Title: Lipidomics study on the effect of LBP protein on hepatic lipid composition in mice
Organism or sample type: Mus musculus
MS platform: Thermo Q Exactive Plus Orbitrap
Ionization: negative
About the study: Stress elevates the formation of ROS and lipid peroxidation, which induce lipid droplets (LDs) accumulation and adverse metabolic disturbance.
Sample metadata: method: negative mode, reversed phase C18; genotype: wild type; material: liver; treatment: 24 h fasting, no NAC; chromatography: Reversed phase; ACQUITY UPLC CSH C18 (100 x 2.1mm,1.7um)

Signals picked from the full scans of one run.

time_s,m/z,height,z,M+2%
506,870.5459,6.6e5,-,-
506,806.5348,6.3e5,1,-
506,944.5643,5.7e5,1,-
506,783.5138,5.3e5,-,-
506,1708.1541,5.2e5,-,-
506,794.5043,4.6e5,-,-
506,694.4823,4.5e5,-,-
506,629.5155,4.4e5,-,-
506,780.5183,4.3e5,-,-
506,740.5443,3.8e5,-,-
506,219.4014,2.7e5,-,-
506,565.2312,2.6e5,-,-
506,755.5221,2.4e5,-,-
506,810.5290,2.4e5,-,-
506,715.5027,2.3e5,-,-
506,804.5196,2.3e5,-,-
506,662.4776,2.2e5,-,-
506,362.8750,2.0e5,-,-
507,720.4976,1.6e6,1,-
507,480.3095,1.5e6,1,-
507,812.5231,1.3e6,1,-
507,265.1479,9.9e5,-,-
507,524.2781,9.4e5,1,-
507,452.2783,9.1e5,-,-
507,208.0644,8.7e5,-,-
507,486.2787,7.3e5,-,-
507,836.5809,6.9e5,-,-
507,883.5346,6.5e5,-,-
507,500.2783,6.2e5,-,-
507,592.4956,6.0e5,-,-
507,478.2939,4.9e5,-,-
507,453.2823,4.7e5,-,-
507,560.2287,3.7e5,-,-
507,817.5041,3.5e5,-,-
507,659.4667,2.3e5,-,-
509,906.6177,9.6e5,1,-
509,383.3530,8.1e5,-,-
509,864.5393,6.6e5,1,42
509,700.5294,6.0e5,1,-
509,691.5403,6.0e5,-,-
509,677.5002,3.3e5,-,-
509,206.9722,2.7e5,-,-
509,233.1544,2.4e5,-,-
510,505.3506,5.4e5,-,-
510,616.4988,4.7e5,-,-
510,230.1418,3.2e5,-,-
510,586.5071,2.1e5,-,-
510,295.2279,1.6e5,-,-
511,631.3357,8.5e5,1,-
511,231.9314,6.2e5,-,-
513,759.5193,1.7e6,1,-
513,840.5771,1.9e5,-,-
514,732.4978,1.2e6,-,-
514,700.4925,1.2e6,1,-
515,1632.1205,7.4e5,1,-
516,554.4790,1.2e6,-,-
518,206.8971,1.6e6,-,-
518,817.5610,9.8e5,-,-
518,818.5334,8.5e5,-,-
518,816.5595,7.9e5,-,-
518,826.9769,6.2e5,1,-
519,723.4985,4.8e5,-,-
520,1634.1360,9.8e5,1,69
521,221.6451,9.2e5,-,-
523,762.1254,1.1e6,1,-
524,911.5668,1.6e6,-,-
524,900.5660,1.3e6,-,-
524,830.4969,1.2e6,1,-
525,899.5659,1.3e6,-,-
525,746.5142,1.2e6,-,-
525,213.1442,1.0e6,-,-
525,721.5032,9.0e5,-,-
525,213.1500,4.8e5,-,-
527,726.5079,5.2e5,-,-
527,1611.1409,1.4e6,-,-
527,834.5681,7.8e5,-,-
529,1505.0793,7.5e5,-,-
529,1643.1118,5.8e5,1,-
530,803.1481,4.4e5,-,-
531,200.8969,1.6e6,-,-
531,390.0317,4.3e5,-,-
532,699.4969,9.5e5,-,-
534,794.5351,1.3e6,-,-
534,793.5565,6.1e5,-,-
536,1612.1496,1.6e6,1,-
536,768.5553,1.4e6,-,-
536,207.3950,8.6e5,-,-
536,207.1501,8.3e5,-,-
537,688.4924,1.6e6,1,-
537,752.5256,6.7e5,-,-
539,837.5451,3.6e5,-,-
540,836.5815,1.2e6,1,-
540,1502.0221,7.7e5,1,-
540,1528.0382,5.6e5,1,-
543,761.5837,1.5e6,1,-
544,862.5961,1.2e6,1,-
544,1534.0705,5.9e5,-,-
544,799.5473,4.8e5,-,-
544,800.5507,4.2e5,1,-
544,1513.0446,1.8e5,-,-
545,1572.0997,9.8e5,1,71
545,764.1329,5.2e5,-,-
545,877.5797,3.0e5,-,-
547,1554.0540,2.6e5,-,-
547,213.1447,2.5e5,-,-
548,897.5667,8.3e5,-,-
548,832.5883,4.2e5,-,-
549,786.5296,7.3e5,-,-
549,233.1544,2.6e5,-,-
550,768.5588,1.3e6,1,-
550,1454.0219,9.9e5,1,-
550,728.5249,9.6e5,1,-
550,1472.0700,9.4e5,1,48
550,814.4327,5.3e5,-,-
550,200.6453,1.8e5,-,-
552,1462.0258,1.5e6,1,-
552,715.5856,1.4e6,-,-
552,715.4519,1.0e6,-,-
552,715.5709,9.8e5,-,-
552,600.5221,8.4e5,-,-
552,761.5146,3.8e5,-,-
552,715.1625,3.2e5,-,-
552,837.5868,3.0e5,-,-
552,255.2329,2.9e5,-,-
553,1510.0865,1.1e6,1,40
553,1492.0395,8.7e5,-,-
553,301.2191,7.3e5,-,-
553,210.1445,3.1e5,-,-
553,297.2435,1.8e5,-,-
554,854.5535,1.5e6,1,-
554,231.9314,9.8e5,-,-
554,1426.8436,3.3e5,-,-
556,866.5922,1.5e6,1,-
556,1507.0576,8.6e5,1,-
556,1518.0538,5.3e5,1,91
556,1536.1003,5.3e5,-,-
556,1489.0439,3.6e5,-,-
557,216.9968,1.6e5,-,-
558,884.5662,9.2e5,-,-
558,840.4515,4.4e5,1,-
559,871.5533,1.6e5,-,-
559,200.8916,9.1e4,-,-
561,598.5061,1.3e6,1,-
561,799.5500,1.3e6,1,21
561,787.5343,3.1e5,-,-
561,269.2122,3.1e5,-,-
561,362.8752,1.8e5,-,-
561,848.5459,1.6e5,-,-
562,703.4974,7.9e5,-,-
562,832.5115,7.4e5,1,-
562,786.5658,3.9e5,-,-
562,813.5431,3.7e5,-,-
562,764.4419,3.4e5,-,-
562,265.1479,3.1e5,-,-
562,1478.8754,3.0e5,-,-
562,864.4476,2.7e5,-,-
562,313.2385,2.3e5,-,-
562,824.5459,1.9e5,-,-
562,825.5616,1.5e5,-,-
562,1528.0378,1.4e5,-,-
563,1513.1058,2.5e5,-,-
563,1531.0599,2.2e5,-,-
563,295.2278,1.5e5,-,-
565,913.5819,1.0e6,1,-
565,204.1441,4.5e5,-,-
565,798.5458,4.4e5,-,-
565,864.6134,4.2e5,-,-
565,756.5566,3.1e5,-,-
565,201.1127,1.1e5,-,-
566,1598.1153,1.0e6,1,60
566,1650.1709,8.8e5,1,-
566,661.4824,1.8e5,-,-
567,1574.1178,8.6e5,1,52
567,219.9056,7.4e5,-,-
567,868.5633,4.5e5,1,-
567,1688.1840,4.3e5,-,-
567,1662.1659,2.8e5,-,-
567,213.6486,1.8e5,-,-
569,219.6549,1.4e6,2,-
569,895.5829,1.7e5,-,-
569,280.2362,1.7e5,-,-
569,227.1284,1.4e5,-,-
570,702.5442,3.0e5,-,-
570,1636.1545,2.4e5,1,-
571,788.5819,1.2e6,1,-
571,702.5078,7.8e5,-,-
571,790.5032,7.3e5,1,-
571,608.5268,6.0e5,-,-
571,825.5502,1.7e5,-,-
573,709.5057,1.2e6,-,-
573,614.5376,1.0e6,-,-
573,737.5142,1.0e6,-,-
573,687.4977,8.1e5,1,-
573,293.1757,5.8e5,-,-
573,265.1479,4.2e5,-,-
573,1588.1265,4.2e5,-,-
573,230.6458,4.1e5,-,-
573,1582.1207,3.5e5,1,-
574,439.3794,5.9e5,-,-
574,820.5109,5.9e5,-,-
574,844.6007,3.2e5,-,-
574,806.4989,2.1e5,-,-
574,295.2278,1.6e5,-,-
575,1486.0863,6.7e5,1,-
575,760.5292,6.0e5,1,-
575,814.5982,5.3e5,1,-
577,1612.1504,9.4e5,1,-
577,1482.0909,4.9e5,1,-
577,1456.0747,4.1e5,1,-
577,1589.1587,3.8e5,-,-
577,1501.1041,1.9e5,-,-
578,718.5393,1.6e6,1,-
578,1510.1639,6.6e5,-,-
578,715.5743,3.7e5,-,-
578,1524.0994,3.1e5,-,-
578,747.5684,1.5e5,-,-
579,703.5510,5.3e5,-,-
581,1638.1681,3.4e5,1,-
582,842.5932,1.3e6,1,-
582,863.5642,4.4e5,-,-
582,1562.1385,2.9e5,-,-
583,201.4008,1.1e6,-,-
583,725.5306,1.1e6,-,-
583,794.5487,5.3e5,-,-
583,821.5691,4.7e5,-,-
583,898.5812,3.6e5,-,-
584,760.5294,1.6e6,1,-
584,751.5481,1.2e6,-,-
584,713.5129,8.3e5,-,-
587,213.9054,9.2e5,-,-
587,913.5813,6.0e5,-,-
588,795.5739,1.2e6,-,-
590,827.6297,6.5e5,-,-
590,790.9256,6.0e5,-,-
591,790.1323,1.2e6,1,-
591,1626.1482,8.1e5,-,-
592,848.5671,5.7e5,-,-
592,271.2278,3.6e5,-,-
593,650.4980,8.4e5,1,-
595,924.5977,1.3e6,-,-
595,599.5013,1.2e6,-,-
595,852.5737,5.4e5,-,-
595,838.5594,3.9e5,-,-
595,886.5538,3.1e5,-,-
596,736.5297,1.7e6,1,-
596,862.5982,1.1e6,-,-
596,700.5293,6.0e5,-,-
597,1640.1843,1.3e6,1,59
597,1590.1665,6.1e5,1,42
600,207.9050,1.1e6,-,-
600,820.5609,6.5e5,-,-
600,904.5938,4.7e5,1,-
600,1684.1717,3.1e5,1,-
600,208.4009,1.3e5,-,-
601,858.6170,1.1e6,1,-
601,822.5617,3.6e5,-,-
601,269.2122,2.0e5,-,-
601,216.9968,1.9e5,-,-
603,754.5391,9.2e5,1,-
603,249.9780,1.8e5,-,-
604,1502.1157,1.3e6,1,40
604,774.5465,7.5e5,-,-
604,853.6451,7.5e5,-,-
604,293.1758,3.0e5,-,-
605,801.5666,9.5e5,-,-
605,777.6134,9.3e5,1,-
605,906.5870,3.8e5,-,-
605,812.5419,2.8e5,-,-
605,233.1544,2.8e5,-,-
608,1484.0711,1.3e6,1,-
608,1558.0831,6.4e5,1,-
609,864.6174,6.0e5,-,-
611,766.1652,1.5e6,2,-
611,866.4650,1.4e6,1,-
611,705.5154,1.3e6,-,-
611,768.4626,1.2e6,-,-
611,762.5674,8.0e5,-,-
611,715.4235,5.5e5,-,-
612,766.1543,1.7e6,1,-
612,301.2212,1.4e6,-,-
612,383.5216,5.8e5,-,-
612,383.7726,5.0e5,-,-
613,301.2255,1.1e6,-,-
613,303.2329,5.9e5,-,-
614,1556.0620,4.1e5,1,-
616,771.5733,5.6e5,-,-
617,1578.1473,1.7e6,-,-
617,1580.1537,7.3e5,-,-
617,879.6014,5.4e5,-,-
617,538.5212,3.9e5,-,-
618,838.5961,1.4e6,-,-
618,924.5982,1.1e6,-,-
618,214.1520,4.7e5,-,-
620,1555.1513,8.1e5,1,-
620,742.1730,4.5e5,-,-
621,901.6006,3.9e5,-,-
621,1528.1284,2.6e5,1,-
622,1518.0904,1.3e6,1,53
622,743.6060,9.2e5,-,-
622,1494.0904,9.1e5,1,61
622,800.5593,7.7e5,1,-
622,842.4644,7.5e5,-,-
622,1566.1466,6.0e5,-,-
624,841.6477,7.6e5,1,-
624,1548.1020,6.7e5,1,-
624,894.6241,3.0e5,-,-
624,1508.0666,2.2e5,1,-
625,882.5826,1.6e6,1,-
625,888.6265,1.2e6,-,-
626,756.5554,1.2e6,1,-
626,912.5979,1.1e6,1,-
626,724.5279,7.1e5,1,-
626,685.5048,4.2e5,-,-
626,741.5268,3.5e5,-,-
626,739.4246,3.3e5,-,-
626,704.5181,3.3e5,-,-
626,874.5849,3.1e5,-,-
626,925.6019,2.1e5,-,-
626,645.5441,1.8e5,-,-
626,748.5265,1.5e5,-,-
626,715.4228,1.3e5,-,-
628,265.1478,1.2e6,1,-
628,705.5134,1.1e6,1,12
628,610.5427,8.7e5,1,-
628,583.5137,7.1e5,-,-
628,728.5144,5.4e5,-,-
628,675.4771,5.1e5,-,-
628,779.5681,4.8e5,-,-
628,900.5958,4.8e5,-,-
628,535.4730,4.2e5,-,-
628,766.4542,3.9e5,-,-
628,852.5733,3.8e5,-,-
628,667.4990,3.7e5,-,-
628,1233.7333,3.3e5,1,-
628,726.5423,2.6e5,-,-
628,618.5239,2.5e5,-,-
628,878.5150,1.9e5,-,-
628,741.4376,1.9e5,-,-
628,747.5180,1.7e5,-,-
629,586.4983,1.4e6,1,31
629,731.5258,1.1e6,1,-
629,208.0644,6.7e5,-,-
629,613.5170,6.5e5,1,-
629,827.5650,6.0e5,-,-
629,796.5825,4.6e5,1,-
629,715.5110,3.5e5,-,-
629,686.5746,2.7e5,-,-
629,215.1284,1.8e5,-,-
629,311.2018,1.3e5,-,-
629,221.1543,1.3e5,-,-
630,701.4922,1.0e6,1,38
630,818.5712,9.8e5,1,-
630,754.5323,7.3e5,-,-
630,711.5218,6.5e5,1,-
630,765.4430,3.8e5,-,-
630,829.5787,2.0e5,-,-
630,227.1285,1.1e5,-,-
630,859.5300,9.9e4,-,-
631,848.5426,6.7e5,1,-
631,866.6287,5.5e5,1,-
631,814.5970,3.4e5,-,-
631,574.4984,2.4e5,-,-
631,730.5765,1.8e5,-,-
633,1574.1148,1.4e5,1,-
633,866.4647,1.1e5,-,-
634,860.5427,1.2e6,1,24
634,626.5380,5.7e5,1,-
634,810.5995,5.6e5,1,17
634,932.6391,2.3e5,-,-
634,693.5133,2.2e5,-,-
634,1560.0984,2.1e5,1,-
634,1592.1631,1.9e5,-,-
634,211.1521,1.7e5,-,-
634,301.1660,1.6e5,-,-
636,1562.1142,5.4e5,1,32
636,674.5135,5.0e5,1,-
636,1537.1049,2.9e5,-,-
637,1538.1139,4.8e5,1,-
637,746.5501,3.5e5,-,-
637,868.4806,2.7e5,-,-
637,892.6436,2.3e5,1,-
637,889.6300,1.8e5,-,-
637,785.5928,1.6e5,-,-
637,1569.1661,1.6e5,-,-
637,1581.1679,1.0e5,-,-
637,521.4940,1.0e5,-,-
638,805.5816,9.0e5,-,-
638,926.6134,7.5e5,1,-
638,622.5425,6.1e5,1,-
638,950.6122,2.9e5,1,-
638,1456.8868,2.1e5,-,-
638,561.4896,9.2e4,-,-
640,1520.1032,3.4e5,1,54
640,786.6097,2.9e5,1,-
640,225.1129,8.8e4,-,-
641,818.5324,1.6e6,1,14
641,1502.0957,6.5e5,1,48
641,850.4706,4.8e5,1,-
641,1528.1133,1.9e5,-,-
641,1518.0901,1.6e5,-,-
